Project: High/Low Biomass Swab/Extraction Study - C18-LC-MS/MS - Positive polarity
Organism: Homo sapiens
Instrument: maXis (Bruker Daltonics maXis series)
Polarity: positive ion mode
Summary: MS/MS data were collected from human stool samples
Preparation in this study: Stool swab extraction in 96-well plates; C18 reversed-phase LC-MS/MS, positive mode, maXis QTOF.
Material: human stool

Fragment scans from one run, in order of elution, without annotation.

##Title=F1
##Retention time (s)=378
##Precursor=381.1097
m/z	intensity
95.0823	11
105.0319	26
125.0643	16
135.1150	11
143.0844	13
144.0898	10
151.1502	10
163.0789	16
165.1254	12
171.0980	11
172.9024	13
183.1355	11
190.0936	15
193.0822	15
262.1922	11
275.1056	13
289.1943	11
339.1611	14
344.2181	12
346.2769	13
362.2423	11
363.3090	11
365.2682	13
379.2254	15
379.2576	21
379.2815	17
379.3472	11
381.1103	100
$$$$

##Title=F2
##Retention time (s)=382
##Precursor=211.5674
m/z	intensity
82.0244	15
105.0340	100
106.0368	41
109.1022	21
110.0345	21
110.9771	14
125.9799	18
149.0582	54
151.1112	15
159.0859	27
160.9935	51
163.0780	27
164.9876	15
165.0668	15
165.0872	20
167.0421	22
175.1423	23
179.0054	20
180.0119	15
181.0537	17
193.1542	15
194.0948	12
195.1704	19
197.0143	21
198.0172	14
204.0496	13
207.0555	27
209.0611	24
$$$$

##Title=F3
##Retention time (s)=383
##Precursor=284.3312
m/z	intensity
76.0840	1
76.9919	1
79.0254	1
97.0642	1
99.0843	1
107.0806	1
123.1153	1
150.1302	1
155.1450	1
169.1299	1
177.1371	1
177.1583	1
191.9733	1
193.1541	1
210.0313	1
219.1998	1
226.2734	1
237.2266	1
242.2841	1
243.0925	1
267.2287	1
275.1651	1
282.3349	1
284.3320	100
$$$$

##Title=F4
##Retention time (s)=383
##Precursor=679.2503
m/z	intensity
163.0758	3
175.1134	3
211.1103	3
217.0738	3
222.8502	3
249.1246	5
305.2168	3
335.2131	5
335.9286	3
337.1045	44
338.1046	10
339.2483	4
339.3389	5
341.2858	3
365.1374	100
366.1376	30
367.1384	7
394.2359	3
443.2395	3
473.3311	4
511.2794	3
600.4566	5
662.3577	3
675.4442	3
676.7779	3
677.3176	3
677.3591	3
677.4354	4
$$$$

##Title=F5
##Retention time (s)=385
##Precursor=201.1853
m/z	intensity
89.0641	28
91.0563	32
95.0843	43
97.1015	33
103.0751	57
107.0703	33
113.0287	28
123.0779	37
125.0511	28
131.1045	37
147.0332	45
149.0531	32
149.0943	32
155.0187	62
156.1456	38
160.9874	26
161.0984	28
172.0722	25
179.0556	33
180.0060	34
181.0163	26
183.1734	33
197.0058	28
199.0734	30
201.1818	100
$$$$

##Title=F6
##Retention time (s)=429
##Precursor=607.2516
m/z	intensity
97.0994	5
105.0336	21
105.0615	4
117.0944	4
137.1373	4
144.1017	4
157.9543	4
162.1017	4
163.0753	100
164.0797	15
177.1132	8
191.1119	4
209.1360	6
221.1185	10
222.1224	7
245.1613	4
276.1595	4
357.2966	4
395.3669	6
396.3664	5
427.3552	8
428.3610	6
429.3712	8
445.3584	4
565.3726	5
572.3949	6
600.9194	12
605.4060	7
$$$$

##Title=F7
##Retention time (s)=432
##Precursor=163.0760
m/z	intensity
105.0331	100
106.0321	21
117.9666	21
131.0535	16
139.0540	33
141.1248	22
146.0755	8
148.0864	6
152.0098	17
154.9879	14
163.0773	76
$$$$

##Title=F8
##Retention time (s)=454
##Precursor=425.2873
m/z	intensity
81.0567	2
95.0532	2
107.0887	1
122.1070	2
125.0598	2
127.1473	2
135.1186	2
149.1330	2
152.1025	2
155.1062	2
163.1437	2
165.1228	2
199.1265	2
205.1956	1
217.1557	1
222.7581	1
223.1797	2
248.2999	2
255.2051	2
267.1084	2
280.2840	2
299.2681	2
315.2280	1
324.1218	2
334.2943	2
364.9377	2
423.3162	2
425.2889	100
$$$$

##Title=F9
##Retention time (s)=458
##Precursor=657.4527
m/z	intensity
87.0490	6
135.0872	6
149.0844	6
205.2012	7
253.1953	7
255.1859	9
283.1972	6
288.1639	9
295.2403	10
298.3023	6
313.2643	8
325.2824	11
328.3086	6
332.1854	7
337.2743	6
391.2726	7
425.3123	7
441.3116	8
469.3787	7
471.3553	11
478.4138	7
502.1536	7
648.9024	6
654.5060	9
654.9534	7
655.3481	7
655.4321	16
657.4541	100
$$$$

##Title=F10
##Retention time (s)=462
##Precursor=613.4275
m/z	intensity
125.0577	5
167.0986	5
173.0950	5
177.0843	5
186.1452	6
187.1207	5
191.1534	5
195.0988	5
197.1146	5
215.1478	5
254.2914	5
277.1774	7
278.1878	5
283.2779	5
295.1944	6
317.1711	19
320.1789	5
327.0998	5
337.2382	5
384.1249	6
414.3993	5
427.3647	6
465.3072	6
597.4385	6
610.3990	12
610.9098	6
611.4052	7
613.4268	100
$$$$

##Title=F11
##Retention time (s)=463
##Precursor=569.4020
m/z	intensity
101.0714	4
113.0769	4
117.0351	4
125.0867	4
139.0735	3
149.1551	4
183.1170	4
204.1123	4
231.1355	3
239.2355	7
239.2745	4
240.2370	5
251.1287	4
255.1328	4
266.2536	4
274.2526	3
294.1999	4
299.2583	4
329.3296	3
337.0999	4
407.2949	3
453.9229	4
486.3825	4
490.2458	4
553.5413	4
566.3762	8
567.3807	12
569.4011	100
$$$$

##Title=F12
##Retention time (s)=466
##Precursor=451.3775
m/z	intensity
109.1029	16
134.1072	16
143.0736	16
145.0999	15
150.0501	15
159.1212	16
163.1466	25
165.1283	20
178.1019	17
194.1311	16
203.1818	16
211.2333	22
243.1748	16
253.1833	27
283.2614	100
284.2666	38
299.2068	18
311.1893	15
329.3189	20
337.1039	20
344.3257	16
379.2893	15
413.3805	22
431.3482	47
433.3648	38
434.3688	19
449.2860	16
451.3763	51
$$$$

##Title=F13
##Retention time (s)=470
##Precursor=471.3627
m/z	intensity
95.0848	4
109.1064	5
111.0826	7
144.0733	3
157.0872	8
167.1038	4
171.1424	4
176.0871	4
176.1049	3
191.1854	4
207.1771	4
213.1162	5
221.2357	4
239.1780	3
240.2430	6
257.1242	4
295.2169	5
309.2770	4
329.2790	3
339.3080	4
344.2295	3
393.3525	3
404.1870	4
425.3401	13
430.7962	3
438.3394	3
469.3521	27
471.3660	100
$$$$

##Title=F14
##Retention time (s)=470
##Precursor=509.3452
m/z	intensity
95.0475	4
105.9582	6
133.0851	5
141.1694	5
147.1248	5
149.1381	5
177.1144	5
188.1007	5
195.1221	5
217.1384	4
226.1271	5
227.1246	5
235.2340	5
237.1835	4
266.1737	5
275.2138	6
305.2066	5
319.2218	5
339.2860	4
361.3313	4
392.7455	6
401.3660	4
445.3394	4
471.3580	6
493.4089	20
494.4151	9
507.3483	11
509.3457	100
$$$$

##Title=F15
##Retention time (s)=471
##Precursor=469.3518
m/z	intensity
95.0845	10
99.1220	9
105.0311	11
107.0930	9
111.0854	20
133.0874	10
139.0795	10
139.1100	9
157.0866	15
161.1640	10
166.0927	10
173.0830	9
175.1213	8
205.1474	9
213.1589	10
215.1274	9
217.1516	9
231.1898	10
239.1541	9
293.2899	9
300.2977	9
307.2627	10
351.1917	10
450.3813	15
450.4389	9
451.3466	14
453.3389	9
469.3488	100
$$$$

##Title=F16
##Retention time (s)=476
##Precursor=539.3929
m/z	intensity
95.0495	30
97.1016	30
109.1002	30
121.1075	32
123.8313	33
125.0645	31
130.0923	32
133.0962	28
153.1270	32
174.1127	31
177.1163	33
182.1283	33
191.1118	41
209.1192	29
211.1742	30
239.2397	30
253.1643	33
268.1302	42
271.0093	31
283.1560	63
284.1523	31
311.2888	42
313.2807	30
443.3658	33
477.2937	30
536.3652	40
537.3820	44
539.3985	100
$$$$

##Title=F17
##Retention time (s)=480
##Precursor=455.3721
m/z	intensity
97.1018	9
107.0860	5
127.0737	6
127.1118	7
135.0806	5
137.0589	5
139.1524	5
173.1277	5
173.1539	10
180.0709	5
185.1351	5
187.1496	9
189.1659	5
198.1127	5
202.1770	6
234.1652	5
238.2383	8
241.1934	6
248.2472	6
252.1531	5
272.2054	5
283.2448	5
319.2280	6
379.3243	5
395.8529	8
436.3731	8
453.3489	8
455.3753	100
$$$$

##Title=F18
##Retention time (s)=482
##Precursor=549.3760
m/z	intensity
89.0623	10
121.1008	10
130.0764	9
149.1454	9
163.0754	10
167.0859	9
177.1558	8
180.0867	8
202.1683	8
209.0806	9
211.0922	12
233.0862	8
235.0938	8
253.1451	11
277.1699	7
305.2275	8
307.1862	8
335.2514	8
351.2552	8
409.2914	7
413.3276	8
414.7638	8
461.3531	7
488.1921	8
511.2934	9
511.3807	9
547.3622	29
549.3740	100
$$$$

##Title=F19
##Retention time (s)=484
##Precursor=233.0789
m/z	intensity
87.0428	52
130.0872	25
139.0726	20
143.0514	33
165.1334	16
172.0940	67
172.1507	28
173.1015	20
174.0760	6
178.9999	23
190.1241	19
193.1213	19
197.1930	25
233.0813	100
$$$$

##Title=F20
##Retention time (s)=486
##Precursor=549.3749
m/z	intensity
96.0912	12
97.1054	9
113.1344	10
123.1154	11
163.0724	9
193.1266	13
199.1339	18
205.1246	10
211.0873	9
213.1693	11
223.1542	9
243.2228	9
255.2307	9
274.1767	11
294.2099	9
297.2597	9
311.3082	10
342.0785	11
353.2178	11
353.2626	9
367.3347	9
401.8001	9
504.3710	9
535.4114	11
545.8821	10
546.3962	12
547.3612	55
549.3771	100
$$$$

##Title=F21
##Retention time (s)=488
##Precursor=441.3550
m/z	intensity
93.0366	3
95.0863	2
97.1016	2
119.0899	3
122.1116	3
125.1312	3
135.0783	3
137.1346	3
161.1339	3
163.0743	3
163.1187	3
193.1240	2
196.1780	2
203.1364	3
203.1750	2
208.1830	2
211.1511	3
216.8750	3
261.1798	3
269.0295	2
314.2480	3
329.2323	3
345.2708	3
347.8172	2
425.3368	3
437.3911	2
439.3398	5
441.3568	100
$$$$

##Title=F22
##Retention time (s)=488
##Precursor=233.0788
m/z	intensity
86.9436	13
87.0451	35
112.0712	18
130.0833	21
150.1061	18
156.1433	2
160.9800	27
172.0995	58
172.1193	18
174.0681	14
176.1069	22
180.1295	29
181.0914	10
189.8309	18
193.1102	20
215.1393	10
233.0782	100
$$$$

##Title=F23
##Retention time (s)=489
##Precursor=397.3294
m/z	intensity
95.0553	10
97.1192	8
109.1023	7
112.1217	8
128.1022	7
136.0876	12
160.9850	9
162.0184	7
171.1165	7
173.1302	7
175.0225	8
183.0713	7
219.1324	7
255.2151	9
279.1639	7
296.2898	7
297.2668	7
311.2699	8
325.1325	7
339.1873	8
349.2461	8
371.3087	8
378.2677	7
380.3434	8
384.7957	12
395.3228	8
395.3614	8
397.3282	100
$$$$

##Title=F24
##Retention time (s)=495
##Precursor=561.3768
m/z	intensity
95.0805	3
100.0864	2
125.0890	3
129.1010	3
133.1029	3
157.1238	2
157.9222	3
158.1571	3
166.0826	3
177.1242	3
178.1683	3
191.1041	3
197.1371	3
201.1323	2
231.0993	3
249.1086	7
250.1142	3
285.1603	3
305.1458	6
313.2755	4
347.2057	3
386.2089	4
494.9765	3
525.3844	3
546.4356	3
558.4244	4
559.4005	6
561.3773	100
$$$$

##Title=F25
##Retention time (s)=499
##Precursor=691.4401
m/z	intensity
81.0335	2
117.0930	4
196.1027	2
209.0800	11
215.1430	3
227.1248	6
244.1727	2
249.1106	3
353.2330	3
397.2314	2
415.2306	4
435.2006	5
483.3667	4
503.3350	8
505.3506	6
505.4390	2
507.3693	2
653.4547	5
655.4714	3
672.4955	2
687.9482	3
688.4383	3
688.4995	4
688.5098	4
689.4620	9
689.5134	5
689.8839	3
691.4371	100
$$$$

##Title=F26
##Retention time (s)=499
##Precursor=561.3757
m/z	intensity
129.1009	2
155.0891	2
155.1089	3
157.0862	3
163.1211	3
167.1090	2
168.0948	2
175.1030	3
221.8069	2
230.2235	3
234.0859	3
235.1152	3
249.1068	5
260.1843	3
263.1625	2
279.2336	2
285.2894	3
303.1539	2
309.1617	3
311.2908	3
365.1434	3
428.3816	3
445.3227	3
466.0669	2
486.3254	2
522.4171	3
559.3995	6
561.3762	100
$$$$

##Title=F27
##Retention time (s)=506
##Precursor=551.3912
m/z	intensity
81.0306	9
89.0605	9
103.0762	9
124.0828	9
133.0871	14
142.0972	11
166.0904	11
177.1129	18
185.1324	11
188.1010	11
207.0973	10
210.1136	9
221.1325	9
253.2372	10
255.1613	9
298.1819	21
369.3233	10
415.7650	9
417.7500	9
427.3065	9
457.3311	9
541.9008	10
543.3723	28
543.8846	18
548.3928	9
549.3771	28
549.4937	14
551.3920	100
$$$$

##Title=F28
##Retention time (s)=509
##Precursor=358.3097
m/z	intensity
83.0829	4
105.0329	12
125.0820	4
129.1075	6
141.0960	5
158.0956	4
159.0983	4
163.0745	62
164.0786	9
172.1141	4
173.1011	4
174.0860	4
176.0986	4
176.1171	8
185.1183	4
190.1292	3
191.1256	4
196.1274	7
233.8331	5
244.1672	8
257.1494	4
314.2494	5
327.7542	4
343.1490	5
343.2221	4
356.2280	5
356.2812	10
358.3097	100
$$$$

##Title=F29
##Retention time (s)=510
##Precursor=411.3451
m/z	intensity
86.0982	9
93.0709	16
95.0842	8
120.0962	10
145.1034	9
155.1089	10
158.1042	13
161.1285	11
188.0868	8
189.1626	9
207.0223	11
219.1289	9
221.1053	8
238.2591	9
241.1649	9
241.2020	9
249.2594	8
258.0620	9
273.2191	10
309.2590	8
337.1063	8
348.3245	8
358.3098	8
371.3079	9
393.3834	10
393.7265	8
409.3349	9
411.3483	100
$$$$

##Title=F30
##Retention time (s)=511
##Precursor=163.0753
m/z	intensity
105.0308	100
106.0440	45
116.0757	36
163.0727	96
$$$$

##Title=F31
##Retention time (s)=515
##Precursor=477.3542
m/z	intensity
87.0455	6
97.1015	6
103.0417	8
109.1064	8
111.0693	7
115.0777	8
115.1161	6
133.0982	6
137.0145	7
139.0701	7
139.1100	9
170.1036	7
173.0961	6
221.1913	6
231.1838	6
236.1405	6
261.1183	7
362.3297	6
376.2092	6
425.3786	6
439.3098	6
444.4042	8
459.3411	6
460.6785	8
461.3957	6
475.3380	10
475.4338	15
477.3554	100
$$$$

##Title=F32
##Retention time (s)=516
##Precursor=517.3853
m/z	intensity
101.0595	3
108.0912	3
124.0859	4
126.0760	4
152.0759	4
163.1114	5
164.0417	4
164.1156	3
166.0878	3
171.0724	4
181.1169	3
185.1296	4
213.0013	4
215.9712	3
229.1510	3
233.1129	14
235.1244	4
235.1519	3
241.1717	5
261.1475	60
262.1504	15
264.1570	3
277.1148	3
455.3433	3
506.8349	3
514.4161	3
515.3686	21
517.3875	100
$$$$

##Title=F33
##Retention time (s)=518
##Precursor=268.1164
m/z	intensity
87.0436	14
97.0975	14
101.0614	13
145.1299	19
149.0943	14
153.0826	8
169.1662	3
169.8573	6
172.0967	41
186.1124	39
187.1224	33
187.8771	4
191.1451	11
211.0901	13
226.1031	10
226.2526	4
231.1474	9
241.0911	10
244.2968	11
249.1426	12
251.1214	11
266.1444	11
268.1131	100
$$$$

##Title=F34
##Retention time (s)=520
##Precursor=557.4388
m/z	intensity
111.0441	1
117.0631	1
117.0932	1
155.1067	1
157.0909	1
198.1429	1
217.0883	2
226.1118	1
231.1925	1
244.9807	2
249.1151	1
283.1739	1
317.1697	2
365.1276	1
409.3511	1
417.3302	1
445.2255	1
481.3625	1
483.0084	1
509.4017	1
520.0876	2
526.1390	2
537.4619	1
553.8967	1
554.3784	2
555.4323	2
555.4926	1
557.4381	100
$$$$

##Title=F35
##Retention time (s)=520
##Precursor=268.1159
m/z	intensity
77.0774	2
87.0443	20
88.0630	17
94.9253	6
98.9814	20
101.0599	22
148.0690	11
160.0477	17
172.0974	49
172.1294	21
186.1123	84
187.1092	10
189.1353	24
194.0724	14
208.0878	16
211.0986	15
226.2524	8
227.1235	18
249.1496	22
249.9882	21
253.7303	15
266.0858	8
266.1609	11
268.1159	100
$$$$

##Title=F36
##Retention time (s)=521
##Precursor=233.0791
m/z	intensity
112.0772	17
151.1110	16
161.8056	8
172.0944	32
173.1043	19
175.0843	17
176.0907	11
190.8995	17
194.1085	17
208.9061	11
216.9331	17
233.0766	100
$$$$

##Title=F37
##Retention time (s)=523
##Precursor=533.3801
m/z	intensity
135.9970	4
150.1084	3
170.1399	4
171.0956	3
191.1125	3
193.1210	3
195.1016	3
197.0141	3
199.1491	4
200.1521	3
227.1627	3
243.1702	3
257.1975	3
261.1054	3
275.1276	5
277.1873	3
278.9544	3
331.2842	3
365.1280	3
444.4167	3
481.9695	3
485.3625	4
496.4265	4
516.3813	3
516.4609	4
531.3949	15
531.7053	3
533.3827	100
$$$$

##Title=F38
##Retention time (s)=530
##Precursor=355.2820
m/z	intensity
95.0844	14
101.0754	21
111.1148	26
140.1532	10
164.0697	12
171.1477	9
202.0638	15
202.1967	10
208.0682	10
225.0611	15
238.1001	10
259.2488	12
278.1085	10
285.2760	11
287.1259	10
293.2833	9
309.2946	10
310.3059	10
310.3410	12
311.1681	10
319.2939	14
320.2538	19
336.2862	9
338.3530	23
353.3003	9
353.3546	15
353.3913	18
355.2798	100
$$$$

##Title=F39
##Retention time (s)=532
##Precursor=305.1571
m/z	intensity
107.0723	10
123.0756	15
125.0843	16
136.0688	19
137.0609	17
164.9211	13
190.0799	2
191.0680	16
195.1598	17
208.1654	17
231.1382	15
235.1331	18
242.2129	18
245.0742	18
246.0369	5
254.9162	12
257.7556	14
261.1277	9
261.7192	5
291.2638	7
292.2147	9
295.1004	12
301.2525	17
303.1352	15
305.1599	100
$$$$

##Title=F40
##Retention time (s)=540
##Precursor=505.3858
m/z	intensity
80.9512	7
133.0730	7
135.1069	8
163.1440	5
166.1107	8
170.0907	8
175.1135	7
198.1768	8
205.1133	5
209.1191	7
247.1330	5
252.8700	6
261.1093	7
268.1131	7
271.2514	7
291.1998	5
301.0528	6
313.3181	7
317.2012	6
337.1143	7
340.1693	7
365.1355	7
366.1356	9
392.2059	5
456.4127	6
487.2744	7
503.3552	8
505.3824	100
$$$$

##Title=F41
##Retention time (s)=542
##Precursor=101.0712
m/z	intensity
100.0744	26
101.0710	100
$$$$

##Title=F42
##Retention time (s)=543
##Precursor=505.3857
m/z	intensity
98.1051	13
105.0677	12
149.1258	10
160.0754	8
177.1186	10
178.0990	9
184.8778	11
207.1397	14
238.0660	10
247.1890	8
261.1086	16
265.1388	13
269.1171	10
316.2278	11
329.2318	10
332.2002	9
336.1727	8
365.1296	8
365.1847	8
366.1375	11
417.2207	8
499.4133	8
502.1317	9
502.4436	10
503.3256	13
503.3658	31
503.4245	8
505.3818	100
$$$$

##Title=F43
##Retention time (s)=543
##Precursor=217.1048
m/z	intensity
80.9458	15
82.9417	18
102.0631	16
125.1510	11
130.0626	16
146.0559	20
150.0985	4
150.1984	19
172.0956	18
175.0614	18
175.0923	13
176.1251	14
217.1014	100
$$$$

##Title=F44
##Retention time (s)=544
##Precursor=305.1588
m/z	intensity
80.9530	13
131.0875	13
135.0621	10
151.1431	12
155.1040	10
157.8472	8
161.0607	14
165.0721	9
179.0797	14
186.1129	11
207.1229	13
209.1652	11
219.0441	17
246.1371	5
251.1248	7
263.1981	12
264.1440	19
269.1534	15
276.8964	12
281.9045	15
287.2271	9
292.1404	13
303.1350	11
303.1956	18
303.3306	14
305.1566	100
$$$$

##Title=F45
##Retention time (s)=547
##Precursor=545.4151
m/z	intensity
124.0816	6
129.0582	5
149.1310	5
172.1012	6
173.1508	6
174.1522	6
189.1168	6
193.0827	6
195.0992	7
233.1320	8
261.1463	80
262.1503	25
263.1516	6
267.2554	5
301.2257	6
307.1553	6
337.1000	13
338.1083	5
357.1904	6
359.2525	6
427.3240	7
456.2604	6
499.8589	5
507.4361	6
535.8541	6
542.3400	6
543.3868	8
545.4188	100
$$$$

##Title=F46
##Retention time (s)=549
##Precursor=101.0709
m/z	intensity
80.7869	18
98.0109	32
101.0712	100
$$$$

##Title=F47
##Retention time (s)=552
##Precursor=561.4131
m/z	intensity
101.0674	5
125.0978	5
143.1084	5
175.1293	5
215.1450	5
221.1441	7
227.2017	8
273.1901	7
275.1224	9
275.1653	5
277.1411	5
280.2511	5
283.2546	5
290.1794	6
301.1874	5
313.3005	5
327.8843	5
333.1869	7
337.1165	6
340.2829	5
365.1357	5
380.2499	6
406.1280	5
554.9031	5
558.4448	6
559.2861	6
559.4075	16
561.4157	100
$$$$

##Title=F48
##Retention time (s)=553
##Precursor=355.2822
m/z	intensity
81.0675	11
82.0731	13
112.0837	9
137.0937	7
174.1021	10
184.8861	9
186.1752	7
221.0170	12
223.1740	11
228.1227	10
238.9198	11
241.8946	11
250.2212	9
254.1267	8
268.1984	8
271.1663	7
275.2742	8
283.1609	11
284.0247	10
294.2783	8
310.8407	11
320.0937	12
352.2322	7
353.1656	8
353.2151	8
353.2628	7
353.3488	15
355.2801	100
$$$$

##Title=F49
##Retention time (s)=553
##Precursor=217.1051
m/z	intensity
80.9602	10
87.0418	11
120.0790	13
135.1128	14
144.0995	18
158.0820	16
159.0935	11
174.1021	21
176.1185	22
177.1373	12
181.0833	7
191.1479	21
198.1600	14
199.1212	15
206.1340	11
217.1021	100
$$$$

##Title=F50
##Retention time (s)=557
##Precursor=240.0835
m/z	intensity
83.0829	46
87.0454	31
105.0310	29
106.0403	35
117.0976	34
140.0447	47
156.1430	29
158.0878	35
163.0751	37
164.0719	41
172.0978	100
195.0764	36
195.1208	31
198.1374	46
214.1398	25
225.9983	30
240.0861	90
$$$$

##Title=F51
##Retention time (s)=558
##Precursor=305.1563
m/z	intensity
84.8959	8
113.0602	8
115.1479	4
157.0834	21
167.0419	8
168.1125	17
169.0470	12
170.0774	11
171.1109	9
189.1872	11
203.1302	14
212.1600	4
214.1542	14
219.1436	12
237.1219	10
237.9615	12
257.1365	10
258.1066	9
261.1564	6
263.1297	11
264.1304	9
265.1330	16
289.2753	9
301.2316	11
303.1482	14
305.1592	100
$$$$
